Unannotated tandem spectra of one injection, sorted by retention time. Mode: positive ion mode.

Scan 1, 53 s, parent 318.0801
ions = [(318.0834, 7), (316.0053, 4), (314.0704, 8), (313.0747, 9), (311.0334, 28), (296.0595, 7), (295.0626, 100), (295.0306, 7), (294.0298, 4), (293.0274, 20), (290.0599, 39), (290.0297, 5), (286.9231, 7), (277.0546, 7), (273.0516, 5), (272.0782, 10), (272.0473, 63), (261.7221, 5), (259.0447, 4), (254.0369, 15), (252.0269, 8), (240.0688, 4), (236.0290, 8), (217.9255, 4), (213.0750, 8), (178.0671, 4), (172.0411, 9), (171.9544, 6), (169.0169, 5), (167.9867, 4), (154.0320, 6), (153.9460, 9), (149.0604, 11), (143.0805, 5), (135.9380, 6), (83.0840, 7)]

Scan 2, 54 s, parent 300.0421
ions = [(300.0430, 10), (296.0768, 6), (295.0639, 58), (292.0207, 5), (291.0592, 6), (290.0540, 53), (290.0077, 5), (277.0840, 4), (277.0534, 4), (276.0402, 5), (275.0525, 6), (274.0406, 6), (273.0497, 5), (272.9545, 6), (272.0476, 100), (271.9857, 7), (259.0444, 6), (254.0409, 23), (248.9399, 8), (236.0233, 8), (218.0218, 6), (217.9658, 4), (212.9888, 4), (208.0872, 5), (203.1004, 4), (189.9680, 11), (189.9394, 4), (171.9582, 6), (158.9523, 4), (153.9465, 11), (139.9827, 4), (137.9352, 5), (135.9363, 20), (126.0280, 5), (117.9270, 12), (86.0996, 4)]

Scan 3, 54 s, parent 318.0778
ions = [(318.0785, 9), (314.0681, 7), (313.0713, 24), (311.0417, 32), (297.0625, 10), (296.0903, 7), (295.0627, 100), (293.0269, 21), (291.0022, 9), (290.0581, 41), (288.0451, 6), (277.0580, 7), (274.9536, 7), (273.0457, 7), (272.0460, 92), (267.9481, 6), (258.0223, 10), (254.0359, 34), (218.0179, 13), (202.0197, 7), (195.0454, 8), (189.0412, 9), (188.0359, 17), (186.0236, 18), (172.0455, 7), (171.9597, 8), (168.0157, 14), (159.0043, 6), (154.0295, 6), (153.9480, 12), (153.0054, 6), (150.0649, 10), (149.0616, 30), (136.0734, 7), (124.0381, 6), (123.9847, 7)]

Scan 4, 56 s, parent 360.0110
ions = [(356.0731, 8), (350.0545, 10), (350.0274, 6), (349.9565, 6), (339.0252, 6), (337.2013, 10), (333.0927, 7), (332.9571, 6), (325.0069, 8), (315.9654, 13), (309.0216, 8), (295.9749, 9), (282.0450, 8), (274.0128, 8), (271.9095, 9), (263.9371, 6), (249.1149, 6), (247.8485, 7), (241.0449, 6), (213.9833, 6), (199.0269, 8), (198.0825, 10), (197.0136, 7), (192.9819, 8), (187.0170, 7), (181.0600, 8), (180.0693, 7), (171.0380, 7), (169.0130, 7), (162.9842, 9), (135.9668, 6), (135.9374, 6), (127.9889, 8), (124.9937, 8), (84.0876, 17), (83.0859, 100)]

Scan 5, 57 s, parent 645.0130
ions = [(643.0950, 45), (642.1946, 53), (641.5263, 73), (634.7271, 39), (606.6086, 73), (599.7004, 51), (594.6177, 35), (571.9955, 37), (565.9605, 33), (559.4490, 31), (555.4857, 57), (517.8889, 49), (507.0223, 35), (505.9483, 53), (485.2159, 41), (470.5617, 47), (462.9597, 69), (438.0486, 65), (418.0175, 37), (408.4112, 43), (402.1061, 55), (401.9904, 41), (376.3958, 57), (361.9928, 35), (351.9770, 33), (342.9043, 33), (339.2266, 35), (303.1541, 37), (299.8719, 41), (164.1193, 37), (151.1457, 57), (83.0847, 100)]

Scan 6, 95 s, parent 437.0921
ions = [(425.4999, 6), (412.9937, 4), (411.9657, 4), (411.0795, 9), (399.0335, 6), (395.2978, 9), (395.0892, 5), (393.1988, 7), (389.9684, 6), (380.0041, 5), (379.2184, 4), (365.0754, 4), (360.8711, 5), (351.1512, 4), (337.0747, 5), (331.0249, 4), (309.0289, 5), (303.0843, 5), (286.0224, 5), (282.0231, 12), (276.0066, 6), (269.0001, 8), (268.0461, 6), (256.0498, 4), (254.0263, 5), (250.0010, 5), (232.0565, 7), (231.0465, 9), (230.0423, 100), (230.0011, 15), (220.0310, 13), (209.0591, 5), (190.0495, 8), (174.0222, 4), (127.0395, 5), (121.1053, 7)]

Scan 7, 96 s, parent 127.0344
ions = [(125.0205, 9), (109.0631, 8), (105.0791, 6), (102.9698, 17), (84.9585, 100), (82.0642, 5)]

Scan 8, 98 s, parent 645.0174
ions = [(645.0189, 100), (643.4270, 48), (641.5121, 37), (624.1606, 50), (622.0209, 39), (604.2358, 65), (602.0180, 37), (599.8987, 39), (573.9000, 43), (561.0072, 41), (556.7748, 54), (541.9361, 46), (525.4663, 63), (518.0051, 35), (516.2459, 54), (509.9380, 78), (504.4539, 67), (498.9945, 96), (495.4600, 61), (493.5379, 48), (489.9349, 43), (482.0133, 61), (466.8871, 72), (466.0766, 54), (465.0065, 46), (449.8312, 54), (445.0253, 46), (443.9632, 50), (424.4539, 52), (371.9690, 46), (359.2449, 70), (337.0874, 50), (326.2040, 35), (324.9108, 59), (294.9574, 39), (264.0211, 48)]

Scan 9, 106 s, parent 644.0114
ions = [(644.0162, 100), (641.0004, 7), (637.9992, 8), (621.0513, 7), (609.2991, 7), (594.8943, 7), (577.6413, 5), (566.7615, 5), (566.0762, 10), (557.1610, 6), (554.7302, 5), (546.4338, 5), (545.7604, 4), (542.0265, 6), (516.3406, 5), (506.0095, 12), (495.4379, 5), (437.9121, 11), (433.2161, 5), (431.8138, 8), (430.3811, 11), (416.0246, 12), (389.0079, 7), (388.1825, 8), (376.1118, 4), (340.2261, 6), (337.1664, 6), (334.9703, 8), (293.0224, 6), (283.8759, 9), (267.1489, 5), (258.9680, 7), (243.1465, 8), (211.0018, 6), (210.9583, 6), (124.8922, 13)]

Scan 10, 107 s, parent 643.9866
ions = [(641.0042, 100), (633.6147, 30), (603.0335, 34), (602.0104, 24), (592.8066, 23), (582.0142, 28), (567.1524, 33), (556.9649, 22), (539.9622, 28), (538.0967, 24), (533.0638, 41), (493.1223, 29), (488.9572, 23), (485.0586, 29), (471.8864, 29), (462.8872, 28), (457.1789, 72), (455.9466, 24), (455.0175, 22), (437.8355, 29), (425.2764, 27), (423.2300, 32), (391.9253, 25), (372.8705, 32), (361.0410, 47), (349.9494, 23), (348.3547, 29), (331.9713, 49), (295.1911, 24), (289.0031, 39), (264.8403, 25), (251.0098, 33)]

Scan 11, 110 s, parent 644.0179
ions = [(644.0101, 100), (641.0223, 4), (636.5098, 4), (628.7346, 5), (622.0406, 5), (617.7232, 7), (605.2824, 7), (602.0195, 5), (588.4697, 5), (587.7998, 8), (565.9405, 5), (562.9491, 4), (547.5027, 7), (541.6153, 5), (536.7456, 4), (527.4081, 6), (520.2621, 5), (508.1690, 5), (507.3106, 8), (484.4444, 8), (481.1513, 5), (478.9742, 4), (447.9652, 5), (437.3924, 5), (415.9856, 9), (406.1314, 6), (402.7946, 5), (396.2641, 6), (391.9128, 5), (364.9026, 8), (364.8232, 5), (356.9976, 12), (317.9000, 7), (290.8704, 5), (183.9510, 6)]

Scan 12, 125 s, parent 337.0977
ions = [(332.9248, 37), (332.1905, 35), (330.9662, 57), (308.1266, 33), (301.9610, 47), (296.9859, 61), (296.8884, 39), (296.1441, 45), (292.9770, 67), (287.1163, 47), (283.0490, 43), (280.9085, 57), (279.8947, 33), (274.8926, 59), (262.8916, 59), (251.8753, 63), (250.9321, 39), (239.1645, 37), (217.0404, 100), (216.9483, 41), (214.9543, 51), (209.0409, 47), (205.1100, 39), (196.9489, 47), (191.9229, 47), (176.0677, 41), (175.0068, 33), (160.9269, 37), (84.0793, 47)]

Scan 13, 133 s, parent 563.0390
ions = [(547.8444, 6), (517.0544, 5), (486.0159, 7), (475.0037, 6), (474.3993, 5), (470.9409, 5), (469.0681, 5), (460.0393, 5), (446.8418, 4), (445.9563, 4), (443.4235, 4), (426.1056, 6), (422.4919, 6), (415.0534, 4), (414.9115, 5), (409.9972, 4), (406.2260, 5), (390.0083, 8), (356.0098, 6), (353.0369, 4), (336.1789, 7), (326.9807, 5), (326.2058, 4), (319.1965, 6), (311.0280, 8), (296.0062, 4), (295.0102, 13), (294.0157, 21), (293.0134, 100), (292.9362, 4), (282.9731, 4), (272.0391, 7), (271.0328, 12), (270.9117, 5), (224.0411, 5), (141.0998, 5)]

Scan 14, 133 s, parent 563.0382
ions = [(537.6926, 3), (516.3462, 3), (483.9320, 3), (479.3301, 3), (445.9374, 3), (443.9406, 3), (430.9719, 3), (425.9633, 3), (409.1319, 3), (367.0265, 4), (364.0050, 3), (363.0177, 5), (357.9298, 3), (352.8080, 3), (338.9160, 2), (333.1635, 3), (329.0981, 3), (317.0561, 4), (311.0217, 14), (308.9718, 3), (295.0115, 15), (294.0237, 15), (293.0663, 2), (293.0152, 100), (292.8889, 3), (285.7081, 4), (271.0306, 9), (263.0223, 4), (262.0876, 2), (259.0020, 3), (253.9866, 2), (249.9788, 3), (249.1289, 3), (204.9790, 3), (164.1143, 3), (156.0116, 5)]

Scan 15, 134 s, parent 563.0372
ions = [(516.8371, 3), (510.8966, 3), (508.4645, 2), (473.9756, 2), (465.9363, 3), (454.7934, 2), (442.8679, 3), (439.7089, 2), (437.0320, 5), (414.4876, 5), (414.0416, 4), (413.9192, 3), (393.0564, 3), (363.0109, 7), (344.9974, 4), (320.0516, 2), (311.0207, 7), (304.9250, 2), (295.0107, 3), (294.0159, 13), (293.0137, 100), (278.0172, 3), (274.0294, 2), (273.0277, 3), (272.8898, 3), (271.0317, 11), (231.0531, 3), (213.9924, 2), (202.0312, 2), (195.0724, 3), (190.8761, 2), (190.0250, 2), (182.9912, 3), (156.0105, 6), (147.0883, 3), (138.0205, 3)]

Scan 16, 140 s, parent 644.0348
ions = [(627.5264, 44), (596.8950, 51), (583.9658, 60), (578.2416, 49), (570.1574, 49), (569.5251, 100), (567.1467, 51), (566.1588, 79), (553.0875, 47), (533.0317, 44), (530.4587, 79), (520.4208, 58), (516.4854, 77), (506.5604, 58), (503.4536, 65), (503.2980, 60), (453.4775, 51), (418.9864, 49), (415.8860, 44), (399.1942, 65), (392.0622, 56), (391.9824, 49), (344.1821, 44), (337.0983, 49), (302.9233, 58), (282.9124, 44), (249.1167, 58), (241.0185, 84), (230.1487, 70), (221.0467, 47), (217.1088, 56), (217.0124, 63), (203.9208, 53), (189.0701, 44), (178.0504, 51), (177.1292, 51)]

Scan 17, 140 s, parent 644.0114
ions = [(644.0054, 100), (642.0118, 5), (641.2538, 7), (629.2301, 6), (622.9678, 5), (582.5765, 5), (577.2122, 6), (574.8467, 6), (574.4407, 5), (554.9295, 5), (554.5107, 9), (547.9937, 9), (543.3684, 7), (537.1144, 5), (531.3449, 7), (519.5419, 8), (513.2087, 7), (510.5759, 5), (491.0590, 5), (456.9616, 5), (456.1658, 9), (444.9326, 7), (427.9120, 8), (426.7461, 6), (420.9435, 7), (414.8012, 6), (404.7723, 4), (383.8086, 4), (383.1665, 7), (337.0349, 5), (333.9381, 8), (327.1014, 6), (306.8763, 4), (264.9280, 5), (263.1017, 7), (98.0213, 5)]

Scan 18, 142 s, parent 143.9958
ions = [(142.0371, 6), (140.0298, 4), (139.0329, 14), (133.0316, 4), (131.0345, 5), (130.0280, 100), (130.0031, 5), (125.0321, 7), (125.0035, 5), (122.0188, 15), (121.0669, 16), (121.0207, 44), (120.0196, 6), (105.0310, 4), (101.0139, 7), (95.0604, 5), (84.9584, 14)]

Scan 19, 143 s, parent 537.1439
ions = [(535.1058, 5), (519.2515, 2), (487.1166, 2), (413.1100, 2), (390.0965, 16), (389.0891, 49), (387.0958, 2), (374.0796, 2), (373.0858, 4), (372.0817, 7), (371.0797, 57), (371.0276, 5), (360.0297, 2), (351.0132, 3), (348.0172, 2), (321.0695, 2), (313.0688, 2), (259.0538, 10), (258.9487, 3), (243.0328, 2), (242.0395, 9), (241.0379, 100), (225.0288, 3), (224.0272, 6), (223.0280, 52), (222.0198, 3), (206.0176, 9), (205.0179, 20), (187.0058, 8), (177.0539, 4)]

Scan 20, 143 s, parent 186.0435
ions = [(186.0466, 9), (182.9963, 8), (180.9947, 11), (179.9662, 19), (164.0289, 9), (163.1113, 15), (161.0119, 8), (156.9954, 13), (151.0084, 8), (150.0609, 15), (149.0596, 57), (144.9938, 20), (144.0650, 7), (143.0874, 7), (142.9863, 10), (136.9891, 7), (136.9408, 13), (126.0512, 9), (123.0726, 22), (121.0649, 100), (118.9410, 7), (107.0488, 15), (85.9618, 15), (84.9601, 10)]

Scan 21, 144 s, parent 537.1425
ions = [(528.2872, 3), (462.9531, 2), (457.1359, 4), (413.0678, 2), (391.4778, 2), (391.0981, 6), (390.0938, 21), (389.0904, 100), (387.1610, 3), (374.0872, 2), (373.1004, 3), (372.0819, 14), (371.0799, 73), (355.0207, 2), (347.1416, 2), (333.0528, 2), (324.1375, 2), (318.0473, 3), (295.0075, 2), (294.0079, 3), (288.0565, 2), (277.0609, 4), (275.0067, 3), (264.0539, 7), (259.0496, 11), (251.0781, 3), (242.0413, 8), (241.0396, 74), (227.0205, 3), (223.0284, 45), (209.0368, 3), (206.0223, 5), (205.0180, 32), (187.0050, 6), (179.0312, 3), (141.0608, 2)]

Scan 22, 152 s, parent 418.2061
ions = [(418.2081, 24), (414.4058, 8), (398.9185, 8), (398.2784, 9), (398.2377, 10), (397.9825, 8), (388.0317, 10), (368.1346, 8), (360.1957, 10), (359.4348, 8), (358.1101, 7), (357.1858, 8), (356.6776, 7), (347.1496, 7), (343.3728, 10), (337.2124, 7), (318.9586, 7), (300.1266, 12), (259.0582, 11), (254.1732, 13), (253.1574, 100), (253.1273, 10), (250.9715, 9), (237.1298, 25), (236.1273, 49), (229.0153, 10), (228.0612, 8), (227.9991, 8), (215.9800, 8), (205.0436, 8), (191.0228, 8), (137.1090, 9), (129.1043, 7), (127.1458, 7), (123.0430, 66), (104.0538, 9)]

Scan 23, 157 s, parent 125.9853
ions = [(112.0151, 13), (108.0447, 6), (102.9709, 31), (84.9596, 100)]

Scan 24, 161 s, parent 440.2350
ions = [(438.2613, 19), (424.2456, 19), (421.2070, 14), (408.0037, 13), (407.2461, 12), (397.0282, 13), (395.2582, 13), (395.0099, 13), (386.2538, 28), (372.8820, 18), (370.0449, 13), (364.9952, 15), (361.1287, 17), (356.1156, 16), (355.2262, 13), (354.8569, 11), (354.2609, 13), (331.9684, 18), (318.0601, 13), (315.2021, 12), (310.2399, 16), (307.2032, 12), (307.1542, 15), (299.0550, 21), (295.2234, 26), (294.2227, 48), (254.0774, 16), (224.9614, 16), (224.9380, 20), (222.1098, 14), (220.1356, 11), (206.1161, 100), (206.0628, 12), (195.0163, 11), (147.0422, 52), (113.0698, 14)]

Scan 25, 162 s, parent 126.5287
ions = [(102.9698, 38), (91.0534, 7), (85.0503, 6), (84.9587, 100)]

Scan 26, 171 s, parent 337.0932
ions = [(334.9776, 55), (331.2154, 100), (323.9557, 55), (321.3166, 45), (312.9083, 55), (309.0385, 63), (303.1824, 95), (302.1101, 66), (285.1180, 90), (284.8856, 55), (284.0825, 50), (272.9877, 63), (269.0980, 53), (267.9674, 61), (259.0181, 61), (230.9238, 66), (217.1960, 71), (198.0163, 66), (196.9082, 61), (193.0382, 66), (174.1338, 76), (161.9875, 63), (147.1576, 82), (144.0987, 63), (143.1676, 58), (134.0129, 63)]

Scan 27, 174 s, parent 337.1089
ions = [(337.1060, 100), (335.2317, 3), (332.9897, 3), (320.1868, 3), (317.0006, 3), (311.9577, 4), (307.1250, 4), (305.9177, 4), (304.8296, 3), (299.1951, 3), (296.1006, 3), (291.2010, 3), (286.9342, 4), (285.0746, 3), (277.1439, 3), (276.9962, 3), (270.0246, 4), (262.1140, 5), (258.1266, 5), (252.9246, 4), (252.1285, 3), (247.0976, 4), (241.0974, 3), (234.9429, 6), (195.9798, 3), (193.9866, 3), (191.1028, 7), (187.0763, 4), (182.0841, 6), (176.9873, 3), (175.0341, 5), (162.8709, 4), (150.0583, 3), (140.9847, 4), (132.9841, 3), (114.9520, 4)]

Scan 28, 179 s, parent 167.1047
ions = [(162.0006, 22), (157.0133, 5), (144.9990, 7), (143.9983, 42), (125.9874, 15), (125.0600, 7), (124.0885, 5), (120.9816, 6), (114.9995, 6), (102.9717, 15), (84.9599, 100)]

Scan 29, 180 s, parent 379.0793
ions = [(379.0770, 100), (377.0697, 14), (374.9737, 10), (372.1947, 7), (369.0544, 9), (356.1883, 10), (356.0391, 8), (336.9055, 11), (334.1689, 8), (332.9779, 7), (328.1757, 12), (328.1134, 7), (324.9672, 11), (313.1997, 8), (310.9433, 8), (304.9704, 9), (289.0170, 7), (283.0886, 8), (276.9868, 10), (264.9734, 8), (256.9989, 11), (253.1059, 12), (253.0849, 10), (251.0707, 8), (250.9341, 8), (238.0469, 7), (222.9427, 8), (217.1773, 8), (205.9301, 9), (197.0466, 7), (150.0610, 7), (148.0780, 10), (143.0343, 7), (142.0737, 11), (135.0798, 7), (84.0431, 7)]

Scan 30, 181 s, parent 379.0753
ions = [(379.0780, 100), (358.1892, 5), (356.9923, 5), (355.1949, 4), (350.0208, 5), (331.2131, 8), (324.0705, 4), (309.0932, 6), (303.0817, 4), (299.0815, 4), (298.1138, 14), (294.8318, 5), (281.0919, 5), (279.0830, 4), (273.1095, 4), (269.1088, 11), (269.0838, 5), (267.0953, 6), (255.9188, 4), (254.0481, 4), (241.2283, 6), (229.8875, 4), (228.9973, 5), (221.0885, 6), (214.9270, 7), (210.0348, 5), (207.0769, 5), (196.9153, 4), (195.8973, 4), (195.1217, 4), (185.0333, 6), (183.9817, 4), (125.9685, 4), (120.0773, 5), (111.0822, 5), (99.8743, 6)]

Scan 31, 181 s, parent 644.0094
ions = [(644.0095, 100), (641.1835, 7), (622.0319, 10), (620.8901, 8), (592.0447, 8), (588.1647, 7), (574.8299, 9), (568.3568, 7), (567.3313, 8), (558.7294, 9), (551.9603, 10), (539.9366, 7), (523.1877, 9), (521.3715, 7), (510.4070, 11), (503.8555, 13), (478.9557, 12), (478.1740, 15), (456.1102, 8), (443.0627, 8), (435.2092, 10), (352.8807, 9), (352.0023, 8), (339.0131, 8), (331.1613, 11), (330.0157, 7), (309.9720, 8), (265.9175, 10), (257.0308, 11), (207.9920, 9), (202.1279, 12), (194.7734, 9), (191.0630, 12), (153.0230, 7), (125.0961, 9), (80.9475, 8)]

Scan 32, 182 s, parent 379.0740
ions = [(379.0772, 100), (371.0837, 7), (370.9966, 6), (363.0100, 6), (362.2211, 6), (357.2262, 8), (353.0665, 6), (349.2276, 6), (344.6724, 12), (343.3839, 8), (342.9955, 9), (339.8801, 7), (336.9656, 6), (336.1996, 7), (332.9106, 8), (331.2176, 12), (320.9915, 11), (313.2028, 7), (308.0309, 6), (297.0878, 10), (268.0978, 8), (263.0887, 6), (255.0782, 6), (254.0896, 6), (253.0878, 6), (251.0855, 8), (247.1509, 9), (240.0853, 6), (229.9066, 6), (204.0551, 7), (196.1435, 12), (195.0941, 6), (183.1483, 7), (180.1091, 17), (158.9246, 7), (126.0529, 8)]

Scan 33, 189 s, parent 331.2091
ions = [(331.2086, 100), (329.1890, 31), (328.8966, 10), (324.0477, 6), (320.2920, 9), (318.3934, 6), (314.1873, 7), (314.1104, 5), (313.2053, 5), (309.0818, 4), (268.8737, 5), (267.2065, 6), (265.0833, 6), (245.0200, 8), (243.9906, 7), (241.0544, 8), (227.9247, 7), (226.0391, 7), (210.9015, 5), (209.0502, 6), (209.0317, 6), (193.1328, 5), (192.9120, 5), (192.1676, 5), (189.1832, 15), (186.0797, 9), (171.0776, 7), (160.1119, 5), (149.0584, 16), (140.0691, 5), (130.0613, 5), (116.9860, 6)]

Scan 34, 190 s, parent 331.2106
ions = [(331.2069, 100), (329.1926, 3), (329.1455, 5), (313.2175, 4), (311.1625, 4), (297.9310, 5), (292.8972, 3), (268.0007, 5), (265.0808, 5), (264.9272, 4), (264.1449, 3), (257.9373, 3), (254.0356, 5), (240.9508, 3), (225.0784, 4), (224.1341, 3), (210.1135, 6), (209.1028, 6), (199.0627, 4), (175.1465, 5), (174.9584, 3), (169.0189, 3), (151.0925, 5), (135.1170, 4), (133.0992, 3), (132.9393, 6)]

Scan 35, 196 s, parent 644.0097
ions = [(644.0068, 100), (640.9925, 8), (637.8290, 7), (617.9357, 6), (617.1718, 8), (602.0465, 10), (598.6630, 7), (593.3851, 8), (591.0764, 7), (578.7173, 7), (574.2232, 8), (560.3649, 6), (550.4412, 7), (532.0304, 8), (515.4650, 9), (513.8654, 6), (487.1335, 8), (459.2430, 7), (458.1158, 8), (451.3943, 7), (451.0062, 9), (439.0949, 8), (430.0680, 7), (419.1769, 11), (402.9947, 9), (364.7582, 7), (358.8818, 7), (338.9640, 7), (320.8857, 8), (233.9030, 6), (225.9143, 6), (213.1630, 8), (199.1206, 11), (195.0720, 6), (194.9818, 8), (101.0784, 6)]

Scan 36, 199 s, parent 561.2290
ions = [(561.2321, 100), (551.2649, 9), (549.0522, 7), (528.5398, 7), (528.1078, 10), (517.0195, 7), (512.5148, 11), (485.1525, 11), (457.2233, 13), (451.0243, 10), (445.4900, 7), (435.9441, 9), (431.5233, 8), (427.7851, 7), (416.9752, 16), (414.1782, 8), (412.9550, 11), (394.9170, 12), (324.1306, 7), (323.0706, 8), (308.0381, 8), (301.1625, 8), (289.1400, 7), (285.1461, 8), (277.1128, 15), (269.0766, 8), (268.1527, 9), (254.1234, 13), (242.0377, 8), (241.1164, 10), (240.9853, 8), (232.1452, 7), (213.0810, 7), (210.0905, 7), (186.1581, 12), (140.0706, 7)]

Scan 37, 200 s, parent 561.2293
ions = [(561.2284, 100), (543.2199, 9), (499.0201, 12), (498.0327, 12), (490.4496, 6), (485.2766, 7), (478.8031, 7), (447.6689, 7), (445.8899, 14), (415.1306, 7), (409.9788, 11), (394.2599, 8), (392.9576, 7), (385.1372, 8), (383.2619, 7), (346.9699, 6), (336.9906, 6), (327.0390, 6), (304.1678, 7), (300.0920, 9), (292.9756, 6), (286.9556, 9), (286.1622, 8), (277.8322, 7), (273.0656, 7), (270.1256, 12), (268.1056, 7), (267.1270, 6), (261.0335, 7), (257.0327, 7), (255.1372, 8), (218.1323, 7), (213.9797, 7), (142.0407, 7), (136.1165, 6), (125.8564, 9)]

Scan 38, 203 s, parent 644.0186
ions = [(644.0104, 100), (617.0157, 7), (616.1827, 7), (595.2700, 16), (569.9915, 10), (568.3385, 7), (551.9987, 9), (531.0847, 9), (530.9401, 8), (524.1050, 7), (513.1183, 11), (510.4822, 7), (505.4178, 9), (496.4028, 10), (495.5220, 9), (487.4140, 12), (473.1039, 7), (472.1859, 7), (453.2663, 9), (436.0163, 8), (402.9893, 10), (374.8669, 10), (372.2376, 7), (367.4134, 16), (360.9693, 7), (357.0334, 7), (300.1353, 7), (264.0570, 10), (247.0157, 7), (199.0267, 8), (195.0375, 8), (183.0960, 7), (182.0813, 7), (145.1025, 8), (144.0735, 7), (124.9877, 7)]

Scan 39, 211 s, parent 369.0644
ions = [(369.0676, 100), (367.1573, 16), (357.2354, 15), (351.1871, 25), (351.0910, 20), (351.0653, 17), (342.0711, 16), (341.0649, 19), (338.1161, 28), (334.0808, 15), (316.0752, 16), (315.0528, 39), (313.0504, 23), (305.1404, 15), (299.6988, 18), (289.8696, 21), (275.0898, 18), (273.0440, 30), (272.9458, 19), (263.0248, 14), (259.0699, 16), (257.0369, 23), (247.2456, 18), (242.0632, 31), (241.0365, 22), (234.9602, 15), (226.0381, 15), (215.0084, 20), (212.9949, 16), (185.0576, 16), (173.0634, 18), (173.0347, 15), (160.9939, 17), (145.1018, 30), (140.1060, 15), (117.0895, 21)]

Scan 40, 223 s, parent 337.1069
ions = [(337.1054, 100), (331.9361, 3), (331.2120, 5), (329.6816, 6), (328.1700, 6), (324.9411, 6), (324.1436, 14), (322.8983, 4), (320.1684, 4), (318.2311, 4), (314.9127, 4), (312.9066, 5), (306.0447, 5), (302.1596, 3), (294.9247, 3), (285.1869, 3), (271.0221, 3), (263.9425, 3), (258.1757, 5), (232.0125, 3), (219.0920, 4), (219.0019, 4), (208.1198, 4), (203.1225, 4), (178.1243, 3), (173.0886, 4), (164.9786, 4), (158.9947, 3), (151.1442, 4), (142.1249, 3), (141.0448, 5), (137.0309, 4), (126.0820, 8), (126.0058, 4), (125.0818, 6), (112.9980, 6)]

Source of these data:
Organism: Homo sapiens
Mass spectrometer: impact
Method: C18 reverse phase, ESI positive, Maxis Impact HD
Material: feces
Time: day 24
Extract: ethanol-water (9:1)
Clinical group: healthy
Project: Malawi Legume Study
Keywords: Stool, metabolomics
